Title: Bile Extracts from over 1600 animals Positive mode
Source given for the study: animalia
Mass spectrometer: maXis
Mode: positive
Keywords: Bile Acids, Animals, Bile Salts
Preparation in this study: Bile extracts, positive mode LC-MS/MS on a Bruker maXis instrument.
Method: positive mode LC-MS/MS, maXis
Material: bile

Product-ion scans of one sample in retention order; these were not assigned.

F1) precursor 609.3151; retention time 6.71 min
297.0825 <100> / 279.0785 <28> / 301.1301 <14> / 321.2439 <14> / 151.0752 <12> / 310.1976 <9> / 309.1861 <9> / 325.1894 <9> / 135.0027 <8> / 280.0564 <8>

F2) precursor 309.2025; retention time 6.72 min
309.1995 <100> / 221.1512 <14> / 193.1511 <9> / 130.0477 <5> / 177.0547 <5> / 177.1268 <5> / 266.1070 <5>

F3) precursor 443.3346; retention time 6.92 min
443.3341 <100> / 384.2536 <5> / 105.1062 <3> / 261.1718 <3> / 377.3516 <3> / 345.1905 <3> / 227.1041 <3>

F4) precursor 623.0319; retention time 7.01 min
540.0051 <100> / 623.0312 <95> / 477.9901 <43> / 558.0178 <33> / 455.9889 <28> / 393.9687 <25> / 475.9887 <22> / 413.9707 <17> / 351.9617 <15> / 541.0082 <15>

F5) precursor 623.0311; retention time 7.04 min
540.0060 <100> / 623.0309 <93> / 477.9830 <40> / 558.0187 <35> / 393.9685 <27> / 455.9893 <21> / 475.9953 <19> / 415.9715 <15> / 413.9770 <14> / 457.9828 <12>

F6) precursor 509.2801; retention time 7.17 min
509.2770 <100> / 453.2050 <11> / 454.2266 <6> / 184.0758 <4> / 122.0599 <4> / 290.2148 <3> / 178.0836 <3> / 109.1047 <3>

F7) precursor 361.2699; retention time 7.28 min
361.2686 <100> / 337.1973 <11> / 319.2243 <8> / 328.9628 <6> / 236.1073 <5>

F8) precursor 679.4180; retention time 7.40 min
679.4144 <100> / 184.0744 <10> / 677.3848 <5> / 158.9632 <3> / 323.1844 <3> / 134.9741 <3> / 200.9531 <2> / 401.2106 <2> / 137.0999 <2> / 104.1138 <2>

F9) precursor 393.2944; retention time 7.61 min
393.2949 <100> / 351.2399 <12> / 352.2416 <7> / 327.2192 <5> / 327.1943 <4>

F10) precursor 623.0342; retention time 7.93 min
540.0070 <100> / 623.0333 <74> / 477.9870 <28> / 558.0140 <26> / 475.9934 <21> / 393.9674 <15> / 331.9485 <15> / 413.9802 <13> / 351.9543 <10> / 455.9763 <10>

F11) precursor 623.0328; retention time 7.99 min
540.0046 <100> / 623.0275 <89> / 475.9939 <30> / 558.0132 <30> / 477.9919 <27> / 393.9657 <22> / 413.9747 <16> / 455.9760 <16> / 415.9794 <15> / 331.9527 <13>

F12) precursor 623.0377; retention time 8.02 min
623.0333 <100> / 540.0058 <90> / 477.9875 <48> / 475.9830 <34> / 558.0173 <30> / 393.9702 <25> / 413.9821 <23> / 331.9537 <22> / 455.9861 <22> / 415.9727 <14>

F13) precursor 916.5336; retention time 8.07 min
780.5511 <100> / 146.9790 <49> / 781.5559 <45> / 721.4749 <44> / 597.4857 <37> / 722.4739 <30> / 599.4872 <15> / 598.4794 <14> / 782.5414 <13> / 780.4482 <12>

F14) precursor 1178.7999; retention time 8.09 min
780.5524 <100> / 781.5583 <41> / 721.4775 <25> / 184.0719 <21> / 722.4733 <15> / 782.5615 <15> / 597.4880 <15> / 146.9827 <14> / 806.5549 <7> / 754.5298 <5>

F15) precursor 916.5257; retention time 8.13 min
780.5521 <100> / 781.5570 <55> / 597.4832 <49> / 146.9821 <42> / 721.4783 <40> / 722.4827 <17> / 782.5576 <15> / 598.4846 <14> / 184.0656 <11> / 575.5093 <10>

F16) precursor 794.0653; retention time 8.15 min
184.0726 <100> / 780.5534 <60> / 146.9809 <59> / 781.5546 <24> / 747.4922 <21> / 597.4815 <21> / 623.5004 <20> / 721.4744 <19> / 722.4826 <13> / 745.4705 <12>

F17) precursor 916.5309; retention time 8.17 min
780.5516 <100> / 146.9822 <83> / 597.4846 <79> / 781.5532 <51> / 721.4715 <43> / 575.5063 <26> / 722.4703 <21> / 324.9963 <17> / 598.4544 <14> / 598.4897 <14>

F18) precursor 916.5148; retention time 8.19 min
780.5479 <100> / 146.9818 <76> / 721.4781 <44> / 781.5546 <35> / 597.4832 <32> / 598.4858 <17> / 722.4907 <16> / 782.5598 <12> / 721.4093 <8> / 575.4860 <7>

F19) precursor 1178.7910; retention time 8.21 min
780.5503 <100> / 781.5522 <47> / 184.0742 <28> / 721.4774 <27> / 146.9803 <16> / 782.5508 <15> / 597.4794 <10> / 722.4737 <8> / 754.5362 <7> / 780.4070 <7>

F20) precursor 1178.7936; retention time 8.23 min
780.5501 <100> / 781.5523 <57> / 184.0725 <35> / 721.4801 <32> / 597.4945 <15> / 146.9803 <15> / 722.4784 <13> / 597.4647 <10> / 782.5507 <8> / 806.5743 <6>

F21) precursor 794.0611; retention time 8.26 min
184.0724 <100> / 780.5475 <45> / 146.9794 <42> / 781.5593 <24> / 721.4731 <24> / 623.4957 <18> / 747.4983 <17> / 597.4911 <17> / 748.4930 <10> / 782.5562 <8>

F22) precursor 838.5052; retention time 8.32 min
146.9819 <100> / 184.0748 <85> / 780.5544 <84> / 597.4888 <79> / 721.4729 <55> / 781.5590 <47> / 598.4897 <34> / 722.4831 <27> / 575.4935 <21> / 782.5512 <15>

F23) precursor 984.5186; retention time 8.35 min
780.5552 <100> / 597.4838 <37> / 781.5491 <33> / 721.4775 <30> / 146.9828 <29> / 781.4935 <26> / 780.4351 <20> / 184.0720 <19> / 782.5675 <16> / 722.4975 <14>

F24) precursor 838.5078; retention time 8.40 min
780.5498 <100> / 146.9825 <91> / 597.4824 <58> / 184.0719 <44> / 721.4752 <44> / 781.5579 <36> / 598.4835 <28> / 575.5034 <27> / 722.4843 <26> / 723.4841 <15>

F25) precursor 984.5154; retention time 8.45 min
780.5542 <100> / 781.5496 <40> / 721.4777 <39> / 146.9841 <35> / 597.4844 <27> / 722.4710 <20> / 598.4973 <16> / 184.0723 <14> / 782.5652 <13> / 780.4564 <13>

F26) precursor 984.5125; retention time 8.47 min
780.5517 <100> / 781.5540 <48> / 848.5378 <23> / 849.5545 <14> / 721.4616 <9> / 782.5720 <9> / 780.4355 <7> / 849.5011 <6> / 848.5955 <6> / 722.4777 <5>

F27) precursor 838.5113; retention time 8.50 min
780.5559 <100> / 146.9807 <92> / 721.4759 <87> / 597.4704 <70> / 781.5604 <48> / 421.2306 <45> / 722.4899 <37> / 184.0721 <36> / 575.5008 <26> / 576.4976 <18>

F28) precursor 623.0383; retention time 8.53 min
540.0098 <100> / 623.0302 <69> / 477.9883 <37> / 455.9899 <24> / 393.9763 <24> / 558.0209 <21> / 351.9649 <20> / 476.0019 <15> / 413.9781 <13> / 204.9708 <10>

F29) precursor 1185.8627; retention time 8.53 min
780.5516 <100> / 806.5703 <56> / 781.5617 <39> / 807.5620 <31> / 782.5461 <17> / 721.4904 <12> / 804.5663 <11> / 146.9842 <10> / 848.5316 <10> / 721.4515 <9>

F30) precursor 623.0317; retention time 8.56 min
540.0037 <100> / 623.0298 <81> / 477.9882 <36> / 393.9710 <36> / 475.9920 <29> / 558.0100 <29> / 455.9873 <27> / 413.9829 <21> / 331.9558 <14> / 415.9722 <13>

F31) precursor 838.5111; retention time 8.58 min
780.5580 <100> / 146.9810 <90> / 597.4917 <57> / 721.4896 <56> / 421.2312 <49> / 184.0697 <37> / 781.5564 <37> / 768.5366 <27> / 598.4861 <23> / 585.4860 <19>

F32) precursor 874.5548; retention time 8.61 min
806.5695 <100> / 146.9819 <81> / 747.4957 <54> / 623.5075 <51> / 807.5644 <45> / 624.5043 <29> / 601.5211 <26> / 748.5078 <21> / 623.4590 <19> / 421.2463 <17>

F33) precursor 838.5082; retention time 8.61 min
146.9826 <100> / 780.5496 <87> / 597.4879 <68> / 721.4754 <59> / 421.2347 <38> / 781.5707 <35> / 598.4819 <34> / 184.0758 <30> / 768.5162 <25> / 575.4968 <24>

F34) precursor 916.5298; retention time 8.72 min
780.5533 <100> / 146.9814 <58> / 597.4918 <42> / 721.4741 <41> / 781.5545 <41> / 598.4943 <32> / 575.5063 <29> / 722.4722 <22> / 415.1651 <19> / 782.5496 <16>

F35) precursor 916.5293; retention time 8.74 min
780.5541 <100> / 146.9794 <82> / 597.4859 <48> / 781.5583 <44> / 721.4759 <40> / 722.5015 <20> / 598.4948 <18> / 575.5061 <16> / 721.4199 <14> / 164.9918 <13>

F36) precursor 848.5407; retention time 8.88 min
146.9828 <100> / 780.5497 <79> / 597.4849 <77> / 721.4768 <56> / 781.5543 <55> / 598.4887 <29> / 575.4919 <21> / 421.2323 <19> / 164.9937 <18> / 576.5018 <18>

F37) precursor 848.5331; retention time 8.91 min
146.9805 <100> / 780.5500 <80> / 597.4819 <53> / 721.4797 <51> / 781.5555 <44> / 598.4890 <17> / 722.4492 <16> / 722.4874 <15> / 575.4973 <15> / 200.9490 <9>

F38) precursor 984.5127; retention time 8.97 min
780.5529 <100> / 781.5648 <51> / 597.4889 <25> / 146.9808 <24> / 721.4846 <24> / 226.9486 <20> / 782.5515 <17> / 722.5040 <13> / 806.5582 <10> / 216.9073 <10>

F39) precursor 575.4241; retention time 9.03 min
253.1399 <100> / 575.4257 <14> / 254.1425 <11> / 200.9469 <4> / 151.1265 <4> / 134.9954 <4> / 573.4381 <4> / 345.2730 <3> / 211.0929 <3> / 255.1468 <3>

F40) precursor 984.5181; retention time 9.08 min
780.5509 <100> / 781.5492 <32> / 597.4842 <22> / 781.5016 <21> / 226.9514 <21> / 722.4704 <18> / 146.9836 <17> / 782.5690 <16> / 721.4816 <16> / 623.4788 <11>

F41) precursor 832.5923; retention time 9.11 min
184.0727 <100> / 146.9817 <22> / 649.5184 <15> / 216.9249 <10> / 226.9483 <9> / 832.5853 <9> / 200.9488 <7> / 185.0665 <6> / 218.9168 <5> / 773.5304 <5>

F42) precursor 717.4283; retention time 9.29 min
497.2813 <100> / 498.2771 <35> / 216.9253 <24> / 237.1459 <22> / 226.9535 <17> / 715.5620 <17> / 193.1613 <11> / 717.4368 <11> / 137.0945 <10> / 499.2829 <10>

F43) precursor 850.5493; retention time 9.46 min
146.9818 <100> / 782.5595 <81> / 723.4874 <51> / 599.5002 <35> / 780.5562 <33> / 781.5568 <30> / 783.5661 <30> / 721.4792 <25> / 577.5179 <21> / 724.4929 <17>

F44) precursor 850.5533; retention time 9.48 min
146.9806 <100> / 782.5688 <94> / 723.4941 <63> / 599.4948 <42> / 783.5785 <34> / 780.5531 <33> / 597.4892 <32> / 577.5224 <26> / 575.4958 <26> / 724.4969 <24>

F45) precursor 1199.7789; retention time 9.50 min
1199.7748 <100> / 1197.7338 <13> / 921.5961 <1> / 1197.5507 <1> / 794.5604 <1> / 782.5667 <1> / 416.1869 <1> / 780.5836 <1>

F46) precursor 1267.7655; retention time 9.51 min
1199.7771 <100> / 1200.7721 <70> / 1201.7849 <25> / 1202.7980 <15> / 1199.5962 <9> / 1200.5970 <6> / 1200.5344 <6> / 1199.3383 <5> / 1197.7979 <4> / 1198.7339 <4>

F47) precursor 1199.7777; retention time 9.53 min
1199.7775 <100> / 1197.7598 <3> / 1197.6962 <3> / 782.5700 <1> / 783.5578 <1> / 721.4832 <1> / 1197.4276 <1> / 459.9474 <1>

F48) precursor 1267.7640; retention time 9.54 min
1199.7776 <100> / 1200.7729 <66> / 1201.7758 <27> / 782.5779 <13> / 1200.5934 <8> / 1199.6162 <6> / 1201.6630 <6> / 1202.7783 <6> / 807.5695 <5> / 1199.5410 <5>

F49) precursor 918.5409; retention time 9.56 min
146.9829 <100> / 782.5724 <98> / 723.4940 <59> / 783.5737 <58> / 599.5148 <25> / 577.5131 <24> / 782.4719 <20> / 577.4888 <19> / 780.5618 <19> / 722.4897 <18>

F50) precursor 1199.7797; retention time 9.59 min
1199.7793 <100> / 782.5672 <33> / 1197.7687 <30> / 783.5628 <13> / 780.5510 <9> / 723.4890 <9> / 782.4512 <8> / 1197.7029 <7> / 724.4967 <5> / 773.5055 <4>

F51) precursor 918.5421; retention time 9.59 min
782.5700 <100> / 146.9795 <86> / 723.5003 <49> / 783.5758 <47> / 782.5094 <31> / 599.4983 <28> / 577.5189 <25> / 600.5015 <21> / 780.5547 <19> / 597.4846 <17>

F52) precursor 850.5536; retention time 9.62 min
782.5677 <100> / 146.9811 <93> / 723.4937 <45> / 599.4969 <41> / 783.5634 <37> / 600.5066 <25> / 724.4901 <23> / 780.5528 <23> / 597.4805 <20> / 577.5151 <20>

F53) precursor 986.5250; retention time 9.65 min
782.5657 <100> / 146.9792 <50> / 783.5747 <45> / 723.4913 <38> / 226.9484 <26> / 784.5715 <26> / 780.5569 <25> / 599.5015 <17> / 724.4904 <15> / 421.2232 <14>

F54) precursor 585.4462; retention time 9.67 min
585.4493 <100> / 216.9194 <13> / 529.3869 <9> / 226.9481 <9> / 244.9724 <8> / 261.1906 <8> / 530.3746 <6> / 323.2058 <6> / 192.9207 <6> / 211.0415 <6>

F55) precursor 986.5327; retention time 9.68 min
782.5692 <100> / 783.5645 <49> / 146.9803 <41> / 780.5385 <28> / 723.4873 <27> / 226.9516 <26> / 421.2313 <18> / 599.5010 <17> / 781.5583 <14> / 724.5035 <14>

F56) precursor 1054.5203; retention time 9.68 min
782.5690 <100> / 783.5668 <53> / 146.9807 <34> / 780.5494 <23> / 723.4944 <19> / 724.4861 <15> / 784.5390 <14> / 226.9514 <13> / 784.5905 <13> / 781.5191 <13>

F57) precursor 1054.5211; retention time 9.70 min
782.5685 <100> / 783.5680 <61> / 723.4869 <30> / 146.9821 <27> / 784.5679 <24> / 780.5498 <19> / 724.5056 <15> / 782.4656 <15> / 599.4756 <14> / 226.9495 <13>

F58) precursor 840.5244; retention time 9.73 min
226.9520 <100> / 146.9819 <86> / 782.5636 <84> / 723.4951 <22> / 783.5478 <22> / 577.5094 <20> / 784.5748 <18> / 362.9319 <18> / 430.9165 <17> / 200.9430 <17>

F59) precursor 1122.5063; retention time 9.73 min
782.5631 <100> / 783.5720 <54> / 780.5594 <22> / 850.5383 <13> / 794.5676 <12> / 226.9490 <11> / 723.4519 <11> / 146.9791 <11> / 599.5075 <11> / 420.8830 <10>

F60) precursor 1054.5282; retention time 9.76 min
782.5736 <100> / 783.5704 <62> / 780.5495 <43> / 146.9837 <30> / 723.4904 <28> / 784.5805 <22> / 724.5142 <16> / 226.9564 <14> / 781.5616 <13> / 724.4764 <11>

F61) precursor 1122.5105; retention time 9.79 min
782.5690 <100> / 783.5727 <42> / 146.9792 <20> / 784.5675 <19> / 723.4883 <16> / 780.5533 <15> / 226.9498 <15> / 158.9649 <15> / 599.4943 <13> / 782.4379 <10>

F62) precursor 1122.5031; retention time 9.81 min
782.5730 <100> / 783.5746 <40> / 780.5661 <25> / 226.9493 <20> / 724.4798 <18> / 723.4977 <18> / 850.5649 <17> / 780.5278 <16> / 783.4893 <14> / 784.5375 <14>

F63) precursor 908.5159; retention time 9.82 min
226.9494 <100> / 782.5650 <57> / 146.9773 <53> / 783.5621 <43> / 782.4948 <29> / 723.4933 <25> / 599.5071 <24> / 216.9245 <20> / 158.9657 <19> / 200.9555 <17>

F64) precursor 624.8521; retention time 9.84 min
622.0278 <100> / 226.9494 <35> / 216.9234 <20> / 540.0084 <18> / 158.9656 <17> / 623.0346 <15> / 558.0244 <8> / 455.9822 <7> / 289.9503 <7> / 477.9828 <6>

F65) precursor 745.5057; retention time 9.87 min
685.4360 <100> / 184.0710 <76> / 686.4363 <48> / 200.9512 <26> / 270.9828 <16> / 685.3535 <15> / 687.4441 <15> / 135.0025 <13> / 673.6448 <10> / 685.3187 <7>

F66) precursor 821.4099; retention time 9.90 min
685.4328 <100> / 686.4359 <43> / 687.4401 <11> / 421.2244 <4> / 226.9524 <4> / 685.2726 <4> / 687.3680 <4> / 216.9224 <3> / 158.0985 <2> / 726.3848 <2>

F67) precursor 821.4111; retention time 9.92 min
685.4334 <100> / 686.4405 <44> / 687.4487 <15> / 216.9248 <6> / 146.9818 <6> / 421.2291 <4> / 686.3259 <4> / 352.9001 <3> / 157.0799 <2> / 703.4521 <2>

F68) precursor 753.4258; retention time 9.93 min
685.4380 <100> / 686.4380 <56> / 687.4412 <16> / 226.9512 <13> / 184.0665 <11> / 218.9180 <8> / 216.9180 <7> / 495.2655 <6> / 146.9824 <6> / 685.2646 <5>

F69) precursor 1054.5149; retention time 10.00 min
782.5677 <100> / 783.5640 <70> / 723.4984 <24> / 782.4601 <23> / 723.4626 <22> / 226.9550 <21> / 146.9805 <16> / 784.5743 <16> / 599.4988 <16> / 599.4660 <15>

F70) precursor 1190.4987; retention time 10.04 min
782.5638 <100> / 783.5581 <55> / 226.9531 <22> / 723.4947 <18> / 784.5823 <17> / 850.5697 <15> / 782.4656 <15> / 780.5411 <12> / 851.5327 <11> / 146.9794 <10>

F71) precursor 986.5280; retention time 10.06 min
782.5667 <100> / 783.5674 <55> / 723.4896 <37> / 599.4973 <24> / 146.9794 <24> / 784.5692 <22> / 780.5427 <16> / 724.4999 <11> / 721.4725 <10> / 200.9478 <10>

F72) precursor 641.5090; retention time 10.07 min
283.2608 <100> / 311.2909 <84> / 359.2485 <56> / 284.2626 <45> / 641.5049 <39> / 639.6118 <22> / 312.2959 <14> / 226.9576 <14> / 317.2064 <12> / 360.2520 <11>

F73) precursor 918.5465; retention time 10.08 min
146.9816 <100> / 782.5657 <96> / 723.4965 <60> / 783.5697 <45> / 599.5067 <40> / 724.5021 <23> / 577.5214 <18> / 226.9507 <16> / 600.4975 <15> / 784.5700 <15>

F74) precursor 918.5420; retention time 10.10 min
782.5627 <100> / 146.9802 <84> / 599.4940 <49> / 783.5710 <48> / 723.4892 <36> / 724.4879 <21> / 577.5112 <20> / 226.9501 <20> / 600.5105 <15> / 780.5541 <12>

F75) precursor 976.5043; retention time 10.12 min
782.5671 <100> / 226.9510 <40> / 362.9267 <35> / 783.5718 <29> / 146.9793 <28> / 430.9137 <25> / 723.4800 <15> / 270.9786 <14> / 599.4998 <12> / 600.5078 <11>

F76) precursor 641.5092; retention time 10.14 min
283.2629 <100> / 359.2527 <93> / 641.5082 <79> / 311.2964 <62> / 639.6080 <24> / 284.2666 <21> / 360.2618 <19> / 312.2836 <13> / 158.9645 <12> / 317.2092 <10>

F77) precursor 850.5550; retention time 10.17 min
782.5635 <100> / 146.9822 <94> / 723.4941 <64> / 599.5058 <54> / 783.5704 <43> / 600.4986 <27> / 724.4942 <22> / 226.9518 <20> / 577.5154 <18> / 780.5500 <15>

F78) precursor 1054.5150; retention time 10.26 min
782.5717 <100> / 783.5765 <80> / 780.5526 <19> / 723.4825 <19> / 146.9814 <18> / 599.4887 <15> / 226.9491 <14> / 784.5828 <12> / 600.5106 <10> / 724.4894 <9>

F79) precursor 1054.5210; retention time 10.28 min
782.5623 <100> / 783.5724 <56> / 146.9805 <20> / 723.4717 <20> / 226.9464 <19> / 784.5754 <16> / 599.4753 <11> / 780.5535 <10> / 724.5047 <9> / 781.5537 <8>

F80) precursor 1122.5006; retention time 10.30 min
782.5643 <100> / 783.5561 <52> / 226.9483 <27> / 723.4878 <24> / 780.5652 <15> / 850.5507 <14> / 784.5776 <12> / 851.5620 <11> / 270.9723 <11> / 146.9842 <11>

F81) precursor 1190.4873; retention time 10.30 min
782.5620 <100> / 783.5623 <68> / 724.4973 <19> / 226.9500 <19> / 850.5508 <17> / 780.5750 <16> / 723.5020 <15> / 784.5712 <14> / 918.5057 <12> / 783.4800 <11>

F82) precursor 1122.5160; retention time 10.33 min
782.5652 <100> / 783.5551 <36> / 226.9530 <22> / 784.5728 <16> / 780.5477 <11> / 723.4744 <10> / 781.5548 <9> / 850.5532 <8> / 794.5621 <8> / 146.9814 <8>

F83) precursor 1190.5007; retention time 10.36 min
782.5717 <100> / 783.5732 <57> / 850.5698 <43> / 723.5027 <24> / 226.9477 <24> / 780.5411 <14> / 420.8823 <11> / 851.5182 <10> / 146.9696 <9> / 362.9254 <9>

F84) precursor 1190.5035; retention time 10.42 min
782.5656 <100> / 783.5697 <45> / 850.5414 <21> / 226.9462 <21> / 784.5759 <20> / 851.5763 <15> / 270.9752 <12> / 723.5042 <12> / 724.5120 <11> / 782.4192 <10>

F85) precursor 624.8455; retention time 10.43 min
622.0311 <100> / 226.9504 <63> / 216.9221 <34> / 158.9605 <30> / 623.0248 <27> / 540.0107 <18> / 621.9340 <17> / 218.9141 <17> / 539.9745 <13> / 393.9716 <10>

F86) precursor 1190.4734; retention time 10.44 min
782.5675 <100> / 783.5656 <64> / 784.5792 <15> / 723.4752 <15> / 430.9187 <14> / 226.9540 <12> / 146.9832 <12> / 362.9243 <12> / 724.4899 <12> / 780.5591 <12>

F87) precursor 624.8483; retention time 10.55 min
622.0250 <100> / 226.9522 <39> / 216.9202 <31> / 158.9627 <27> / 540.0093 <24> / 421.2332 <16> / 218.9237 <15> / 623.0309 <15> / 477.9789 <10> / 621.8643 <9>

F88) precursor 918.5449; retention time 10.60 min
782.5638 <100> / 783.5610 <53> / 146.9820 <52> / 599.4997 <44> / 723.4942 <42> / 226.9494 <27> / 723.4489 <20> / 577.5127 <19> / 600.5002 <17> / 724.4949 <15>

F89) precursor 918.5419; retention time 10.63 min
782.5649 <100> / 146.9821 <58> / 783.5721 <54> / 723.4882 <48> / 599.4958 <44> / 724.5029 <21> / 784.5726 <15> / 600.5082 <15> / 577.5181 <14> / 226.9467 <13>

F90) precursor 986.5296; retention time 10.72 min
782.5717 <100> / 783.5726 <55> / 146.9798 <36> / 723.4910 <31> / 226.9520 <19> / 599.5051 <14> / 421.2313 <12> / 780.5377 <11> / 577.5259 <11> / 724.5098 <10>

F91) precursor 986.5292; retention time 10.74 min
782.5677 <100> / 146.9825 <33> / 783.5801 <33> / 783.5409 <28> / 599.5022 <20> / 226.9489 <18> / 780.5499 <14> / 723.4819 <14> / 421.2304 <9> / 724.4852 <9>

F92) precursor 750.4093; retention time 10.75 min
709.3840 <100> / 711.3798 <58> / 710.3859 <49> / 712.3817 <21> / 226.9513 <19> / 270.9759 <16> / 135.0039 <13> / 184.0733 <11> / 216.9192 <10> / 158.9585 <8>

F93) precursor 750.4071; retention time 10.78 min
709.3799 <100> / 710.3925 <61> / 709.3276 <50> / 226.9526 <43> / 711.3804 <39> / 712.3907 <23> / 270.9767 <20> / 135.0009 <19> / 200.9497 <17> / 711.2939 <15>

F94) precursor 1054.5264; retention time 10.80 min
782.5779 <100> / 783.5784 <52> / 226.9532 <27> / 146.9826 <26> / 723.4979 <25> / 158.9668 <17> / 780.5583 <16> / 599.5076 <15> / 784.5784 <13> / 784.5410 <11>

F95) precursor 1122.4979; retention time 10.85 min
782.5667 <100> / 783.5636 <41> / 226.9523 <38> / 850.5529 <19> / 723.4758 <15> / 599.4999 <15> / 784.5756 <14> / 146.9837 <13> / 851.5717 <9> / 782.4154 <9>

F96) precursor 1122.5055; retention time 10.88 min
782.5633 <100> / 783.5658 <76> / 226.9530 <34> / 146.9802 <27> / 723.4746 <26> / 784.5847 <21> / 850.5673 <14> / 421.2330 <13> / 294.9309 <11> / 781.5665 <11>

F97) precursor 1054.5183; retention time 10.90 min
782.5704 <100> / 783.5728 <54> / 226.9528 <32> / 723.4912 <28> / 158.9627 <24> / 782.4550 <23> / 146.9807 <18> / 599.5019 <17> / 784.5314 <13> / 780.5565 <11>

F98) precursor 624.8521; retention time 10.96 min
622.0323 <100> / 226.9492 <31> / 421.2292 <17> / 216.9283 <16> / 623.0374 <13> / 343.2616 <10> / 158.9674 <9> / 218.9179 <9> / 422.2509 <7> / 539.9996 <7>

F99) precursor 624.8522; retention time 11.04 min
622.0276 <100> / 216.9255 <22> / 421.2274 <17> / 226.9460 <15> / 623.0332 <15> / 158.9619 <8> / 422.2354 <6> / 539.9825 <5> / 343.2597 <4> / 476.0002 <4>

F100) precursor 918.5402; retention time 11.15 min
782.5696 <100> / 146.9811 <44> / 783.5654 <38> / 723.4868 <34> / 724.4933 <28> / 599.5068 <27> / 853.7214 <23> / 578.5189 <11> / 782.4714 <11> / 226.9513 <10>
